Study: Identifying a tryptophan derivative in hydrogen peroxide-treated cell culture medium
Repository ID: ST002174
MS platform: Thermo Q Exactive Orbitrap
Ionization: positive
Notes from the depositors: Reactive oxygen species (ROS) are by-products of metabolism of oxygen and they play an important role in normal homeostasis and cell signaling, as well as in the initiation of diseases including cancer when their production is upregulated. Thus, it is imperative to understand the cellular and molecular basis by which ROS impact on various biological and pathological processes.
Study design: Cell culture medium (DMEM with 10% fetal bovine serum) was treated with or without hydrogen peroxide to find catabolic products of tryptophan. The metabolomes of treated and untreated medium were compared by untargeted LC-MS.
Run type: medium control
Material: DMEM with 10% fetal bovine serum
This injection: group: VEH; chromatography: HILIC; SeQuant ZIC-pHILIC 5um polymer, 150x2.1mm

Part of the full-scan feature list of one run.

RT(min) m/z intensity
3.59 195.320 4.8e4
3.59 90.055 3.3e4
3.59 186.943 3.1e4
3.61 174.149 1.1e5
3.61 135.101 9.5e4
3.61 136.075 5.6e4
3.61 120.066 5.1e4
3.61 145.032 2.6e4
3.64 194.973 2.0e5
3.64 195.270 1.8e5
3.64 152.128 9.6e4
3.64 207.122 8.2e4
3.64 195.879 4.3e4
3.64 194.369 3.9e4
3.64 109.076 3.4e4
3.64 211.980 3.1e4
3.64 195.873 2.9e4
3.64 133.058 2.5e4
3.66 165.048 2.9e5
3.66 215.070 2.0e5
3.66 191.091 1.1e5
3.66 224.149 8.6e4
3.66 194.925 4.2e4
3.66 194.037 4.2e4
3.66 124.041 3.5e4
3.66 186.124 3.4e4
3.66 157.086 3.3e4
3.66 182.092 3.3e4
3.68 236.091 1.7e5
3.68 178.107 8.1e4
3.68 196.076 8.0e4
3.68 256.929 7.6e4
3.68 190.053 6.0e4
3.68 129.066 5.6e4
3.68 328.151 4.0e4
3.68 256.058 3.9e4
3.68 258.927 3.7e4
3.68 171.076 3.5e4
3.68 217.154 3.1e4
3.68 136.021 3.0e4
3.68 104.107 2.6e4
3.68 225.014 2.5e4
3.70 267.144 2.5e5
3.70 142.086 2.4e5
3.70 195.070 2.0e5
3.70 213.073 1.7e5
3.70 208.117 1.0e5
3.70 196.176 7.0e4
3.70 124.076 5.6e4
3.70 134.071 5.2e4
3.70 227.175 4.0e4
3.70 148.076 3.2e4
3.70 320.242 3.2e4
3.70 130.159 2.9e4
3.70 165.067 2.8e4
3.70 299.349 2.7e4
3.70 76.076 2.5e4
3.72 111.055 1.0e5
3.72 184.144 3.6e4
3.72 141.102 2.7e4
3.72 74.109 2.6e4
3.72 141.066 2.6e4
3.74 195.059 9.4e4
3.76 103.087 1.2e5
3.76 298.346 1.1e5
3.76 304.914 9.8e4
3.76 172.133 3.5e4
3.76 164.054 3.3e4
3.78 152.016 3.3e5
3.78 189.123 3.9e4
3.81 222.052 1.5e5
3.81 221.169 7.3e4
3.83 223.949 3.5e5
3.83 252.143 2.7e5
3.83 302.916 2.1e5
3.83 143.081 5.8e4
3.83 218.080 4.6e4
3.83 303.924 4.2e4
3.83 133.076 3.0e4
3.83 244.190 2.5e4
3.85 270.314 2.4e5
3.85 257.098 9.0e4
3.85 157.170 5.5e4
3.85 170.092 4.8e4
3.85 154.097 4.2e4
3.85 176.070 3.5e4
3.88 138.066 1.4e5
3.90 146.081 3.5e4
3.92 167.993 2.7e5
3.92 162.112 3.2e4
3.92 332.963 2.9e4
3.94 90.064 6.3e4
3.94 84.064 5.7e4
3.94 110.060 5.7e4
3.94 270.941 3.8e4
3.94 153.065 3.7e4
3.94 98.060 3.6e4
3.94 168.946 3.5e4
3.97 151.063 2.2e5
3.97 107.071 1.9e5
3.97 168.084 9.8e4
3.97 168.163 9.0e4
3.97 151.197 7.1e4
3.97 150.995 6.6e4
3.97 243.087 3.3e4
3.97 168.241 3.1e4
3.97 183.988 2.9e4
3.97 168.004 2.7e4
4.01 151.062 2.8e5
4.01 168.083 1.2e5
4.01 173.071 4.8e4
4.01 89.045 2.7e4
4.05 173.078 2.2e5
4.05 120.056 8.5e4
4.05 132.065 5.3e4
4.05 196.154 4.3e4
4.05 175.086 3.3e4
4.05 137.071 2.8e4
4.07 147.055 7.9e4
4.07 157.097 3.5e4
4.07 144.102 3.4e4
4.07 171.065 2.9e4
4.10 151.130 2.7e5
4.10 151.063 1.6e5
4.10 168.162 1.3e5
4.10 174.022 6.5e4
4.10 89.075 2.6e4
4.17 151.033 3.0e5
4.17 194.081 1.2e5
4.17 180.101 4.7e4
4.19 192.068 9.9e4
4.19 133.097 9.8e4
4.19 134.081 9.1e4
4.19 175.107 7.5e4
4.19 242.283 4.3e4
4.19 178.029 4.1e4
4.19 221.016 3.9e4
4.21 206.138 1.0e5
4.21 145.013 9.5e4
4.21 296.043 4.1e4
4.21 332.330 2.9e4
4.21 135.103 2.5e4
4.26 168.163 4.9e4
4.26 144.887 3.4e4
4.26 88.040 2.8e4
4.28 344.927 2.5e5
4.28 96.045 1.3e5
4.28 161.071 9.2e4
4.28 219.898 7.4e4
4.28 300.091 6.1e4
4.28 147.013 5.4e4
4.28 105.954 5.2e4
4.28 212.040 4.7e4
4.28 299.093 3.8e4
4.28 152.948 3.2e4
4.28 180.065 3.1e4
4.28 192.887 3.1e4
4.28 372.958 3.0e4
4.31 237.910 3.3e5
4.31 130.966 3.2e5
4.31 181.108 2.8e5
4.31 136.062 1.5e5
4.31 103.956 1.2e5
4.31 132.965 1.2e5
4.31 324.844 1.1e5
4.31 152.070 9.9e4
4.31 322.846 9.0e4
4.31 386.937 8.6e4
4.31 265.959 7.9e4
4.31 326.843 4.8e4
4.31 152.948 3.3e4
4.31 267.958 3.3e4
4.33 221.896 6.3e4
4.33 146.948 4.7e4
4.33 145.979 4.5e4
4.33 121.966 2.8e4
4.33 147.977 2.6e4
4.35 131.108 6.8e4
4.35 147.012 6.0e4
4.35 142.097 5.8e4
4.35 194.885 3.2e4
4.35 89.086 2.9e4
4.35 88.091 2.8e4
4.35 258.123 2.7e4
4.39 144.950 1.4e5
4.39 123.080 8.9e4
4.39 146.947 6.3e4
4.39 194.153 4.9e4
4.39 388.935 4.6e4
4.39 509.183 2.5e4
4.42 97.076 2.5e5
4.42 110.072 2.3e5
4.42 140.082 2.3e5
4.42 137.082 2.1e5
4.42 239.148 2.0e5
4.42 122.072 2.0e5
4.42 101.071 1.8e5
4.42 136.087 1.2e5
4.42 154.097 8.7e4
4.42 256.174 8.3e4
4.42 128.082 8.0e4
4.42 127.087 6.2e4
4.42 85.077 5.7e4
4.42 117.066 5.3e4
4.42 187.003 4.6e4
4.42 163.097 4.5e4
4.42 164.092 4.4e4
4.42 141.077 4.2e4
4.42 156.076 3.2e4
4.42 138.102 3.1e4
4.42 175.097 2.8e4
4.42 148.087 2.6e4
4.42 188.092 2.5e4
4.42 202.107 2.5e4
4.44 72.045 1.5e5
4.44 279.090 1.2e5
4.44 114.055 6.9e4
4.44 306.289 2.8e4
4.44 132.078 2.5e4
4.46 79.034 9.2e4
4.46 172.107 9.1e4
4.46 208.154 5.3e4
4.48 79.009 1.3e5
4.50 340.393 5.8e4
4.50 227.174 4.2e4
4.50 70.066 3.4e4
4.52 202.118 5.2e4
4.52 120.065 4.5e4
4.52 100.051 3.4e4
4.52 405.198 2.9e4
4.52 226.003 2.6e4
4.54 125.059 1.6e5
4.54 123.129 1.6e5
4.54 120.048 9.7e4
4.54 144.065 7.2e4
4.54 208.117 6.3e4
4.54 80.021 4.8e4
4.54 122.678 3.5e4
4.54 126.077 3.2e4
4.54 123.434 3.0e4
4.54 329.004 2.5e4
4.56 191.091 2.3e5
4.56 119.061 1.9e5
4.56 80.050 8.8e4
4.56 105.045 2.9e4
4.56 126.091 2.5e4
4.60 79.042 4.3e4
4.60 312.361 2.7e4
4.62 164.081 1.5e5
4.62 237.134 7.1e4
4.62 285.333 3.7e4
4.64 84.056 1.6e5
4.64 113.071 1.3e5
4.64 167.053 1.2e5
4.64 167.131 1.2e5
4.64 168.089 1.0e5
4.64 212.149 9.4e4
4.64 137.082 6.7e4
4.64 118.086 5.8e4
4.64 142.122 5.4e4
4.64 152.081 4.5e4
4.64 129.102 4.3e4
4.64 114.066 4.2e4
4.64 327.007 3.2e4
4.64 301.255 3.2e4
4.64 620.290 2.9e4
4.64 126.055 2.8e4
4.64 173.080 2.6e4
4.64 196.125 2.5e4
4.66 166.050 3.8e4
4.66 148.087 2.7e4
4.66 165.113 2.6e4
4.68 444.403 4.8e4
4.68 299.109 4.7e4
4.70 102.055 5.8e4
4.70 662.499 4.1e4
4.70 91.030 3.9e4
4.70 322.909 3.7e4
4.70 427.377 3.2e4
4.70 211.180 3.1e4
4.72 284.330 1.5e5
4.72 139.098 9.1e4
4.72 230.149 4.0e4
4.72 190.143 2.8e4
4.72 259.117 2.7e4
4.72 288.191 2.7e4
4.75 120.066 1.8e5
4.75 172.096 6.2e4
4.79 123.080 2.5e5
4.81 167.053 1.1e5
4.81 149.046 3.2e4
4.83 203.138 7.6e4
4.85 280.274 6.4e4
4.87 122.072 1.4e5
4.87 137.082 9.8e4
4.87 149.082 7.8e4
4.87 114.055 4.5e4
4.87 123.066 3.2e4
4.87 193.107 2.9e4
4.87 164.093 2.7e4
4.87 138.102 2.5e4
4.90 170.117 3.4e5
4.90 166.109 1.2e5
4.90 138.055 5.0e4
4.92 69.045 3.5e5
4.92 176.037 1.7e5
4.92 250.093 9.0e4
4.94 188.127 1.7e5
4.96 210.109 2.7e4
4.98 239.138 1.6e5
4.98 180.044 1.3e5
4.98 270.154 9.3e4
4.98 197.103 6.9e4
5.00 131.090 3.0e4
5.05 253.127 7.1e4
5.05 108.056 3.5e4
5.07 149.100 3.6e4
5.16 212.152 4.0e4
5.21 226.053 3.1e5
5.21 230.060 1.7e5
5.21 170.092 9.8e4
5.21 271.074 4.4e4
5.21 252.108 3.5e4
5.23 87.056 7.5e4
5.23 146.027 6.0e4
5.23 102.092 5.8e4
5.23 120.056 3.0e4
5.23 93.045 2.6e4
5.26 233.149 5.6e4
5.26 153.066 3.4e4
5.28 116.071 2.3e5
5.28 156.063 6.3e4
5.28 212.151 6.1e4
5.28 150.034 3.3e4
5.28 202.231 2.9e4
5.30 256.299 2.8e4
5.33 170.081 8.1e4
5.35 124.039 1.4e5
5.35 241.104 5.8e4
5.35 229.058 2.6e4
5.37 183.101 1.1e5
5.37 140.143 4.0e4
5.37 78.956 2.9e4
5.44 151.098 2.9e4
5.47 234.171 4.0e4
5.49 229.154 4.5e4
5.51 168.065 1.9e5
5.51 150.055 7.1e4
5.51 139.086 3.0e4
5.51 154.061 2.7e4
5.56 209.102 1.7e5
5.56 211.996 1.0e5
5.56 226.128 5.4e4
5.56 206.081 3.4e4
5.58 294.253 1.9e5
5.58 234.160 1.4e5
5.58 269.160 2.6e4
5.61 233.157 1.5e5
5.61 156.102 1.0e5
5.61 75.056 5.5e4
5.61 261.120 3.4e4
5.61 251.988 3.3e4
5.65 127.050 2.5e4
5.67 174.112 8.6e4
5.67 219.133 5.9e4
5.67 335.105 3.8e4
5.67 175.098 2.6e4
5.69 90.092 2.0e5
5.69 282.190 1.6e5
5.69 128.107 3.9e4
5.72 189.123 1.5e5
5.74 144.950 2.5e4
5.74 139.075 2.5e4
5.78 100.040 1.0e5
5.78 117.066 8.4e4
5.80 215.175 7.2e4
5.80 242.222 3.0e4
5.80 295.256 2.9e4
5.83 268.185 7.5e4
5.83 270.107 4.0e4
5.85 268.237 3.7e4
5.85 140.045 2.7e4
5.87 124.041 3.1e4
5.87 203.102 2.5e4
5.90 252.242 1.5e5
5.90 269.100 1.3e5
5.90 479.190 1.1e5
5.90 128.071 8.0e4
5.90 372.076 7.2e4
5.90 226.227 5.9e4
5.90 175.053 2.8e4
5.92 136.023 7.9e4
5.92 191.048 6.3e4
5.96 137.031 3.1e4
5.98 220.058 1.1e5
5.98 148.042 7.7e4
5.98 212.038 7.7e4
5.98 140.030 6.6e4
5.98 265.176 6.3e4
5.98 305.026 5.2e4
